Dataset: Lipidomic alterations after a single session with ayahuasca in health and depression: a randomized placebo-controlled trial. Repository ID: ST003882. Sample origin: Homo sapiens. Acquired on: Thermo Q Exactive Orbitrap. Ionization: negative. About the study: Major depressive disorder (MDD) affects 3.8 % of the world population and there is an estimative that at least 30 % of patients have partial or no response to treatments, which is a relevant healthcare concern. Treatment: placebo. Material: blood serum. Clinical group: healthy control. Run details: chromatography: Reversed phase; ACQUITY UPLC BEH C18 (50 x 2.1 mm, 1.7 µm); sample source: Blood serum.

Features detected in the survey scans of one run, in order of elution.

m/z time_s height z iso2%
131.0713 49 2.7e5 - -
366.1456 49 1.7e5 - -
362.9818 49 1.4e5 - -
137.0356 49 1.4e5 - -
282.9482 50 2.2e5 - -
140.9128 50 1.8e5 - -
149.0607 50 1.3e5 - -
378.0583 50 9.2e4 - -
498.9297 51 1.4e5 - -
142.9097 51 1.3e5 - -
146.9598 51 1.2e5 - -
228.1603 51 1.0e5 - -
393.1430 51 7.8e4 - -
141.0607 51 1.9e5 - -
185.0435 51 1.3e5 - -
125.9000 51 1.3e5 - -
145.0869 51 1.2e5 - -
274.1046 51 1.2e5 - -
229.0449 51 1.2e5 - -
103.0401 52 3.5e5 - -
231.0234 52 1.0e5 - -
128.0046 52 8.6e4 - -
259.1552 52 8.3e4 - -
209.9690 53 3.4e5 - -
148.9700 53 2.4e5 - -
447.1343 53 1.4e5 - -
188.0175 53 1.4e5 - -
311.2227 53 1.0e5 - -
163.0764 53 1.0e5 - -
351.1342 53 7.9e4 - -
300.0094 53 7.5e4 - -
141.0112 54 4.5e5 - -
375.1786 54 4.5e5 1 -
236.1053 54 4.0e5 - -
221.1545 54 2.9e5 - -
449.1499 54 2.6e5 - -
378.1534 54 2.0e5 - -
201.0380 54 1.9e5 - -
220.1464 54 1.8e5 - -
229.1556 54 1.8e5 - -
197.9632 54 1.6e5 - -
144.0277 54 1.6e5 - -
230.0279 54 1.0e5 - -
356.1710 54 9.3e4 - -
155.1077 54 8.8e4 - -
329.2333 54 8.6e4 - -
190.8946 54 8.3e4 - -
463.0122 54 8.3e4 - -
148.9799 54 8.1e4 - -
132.0302 54 7.8e4 - -
225.1494 54 7.5e4 - -
239.1289 54 4.6e5 1 -
262.9895 54 2.4e5 - -
243.1712 54 2.2e5 - -
187.1339 54 1.4e5 - -
277.1555 54 1.3e5 - -
195.1390 54 1.3e5 - -
165.0920 54 1.3e5 - -
334.9927 54 9.5e4 - -
151.0260 55 4.3e5 - -
474.8539 55 2.1e5 - -
306.0265 55 2.0e5 - -
478.9337 55 1.7e5 - -
263.1400 55 1.6e5 - -
340.9665 55 1.0e5 - -
473.2392 56 9.2e4 - -
253.0306 56 8.8e4 - -
452.0721 56 8.1e4 - -
141.0282 56 7.3e4 - -
358.9454 56 2.6e5 - -
243.0621 56 2.6e5 - -
140.9721 56 2.2e5 - -
293.0489 56 1.5e5 - -
400.1459 56 1.5e5 - -
298.9895 56 1.3e5 - -
141.0260 56 1.0e5 - -
125.9003 56 1.0e5 - -
283.1036 56 8.4e4 - -
199.0526 56 8.0e4 - -
249.1495 56 7.7e4 - -
131.0350 57 4.4e5 - -
321.0802 57 4.2e5 - -
149.0454 57 3.7e5 - -
279.0390 57 3.1e5 - -
224.0233 57 2.2e5 - -
225.0617 57 2.0e5 - -
263.0180 57 2.0e5 - -
187.1087 57 1.7e5 - -
340.1248 57 1.7e5 - -
306.0576 57 1.5e5 - -
261.0592 57 1.5e5 - -
125.0244 57 1.0e5 - -
209.0670 57 8.9e4 - -
267.0733 57 8.3e4 - -
388.0295 57 8.2e4 - -
201.1246 57 7.6e4 - -
199.0379 58 3.1e5 - -
556.8565 58 1.4e5 - -
241.1809 58 1.2e5 - -
397.9307 58 1.1e5 - -
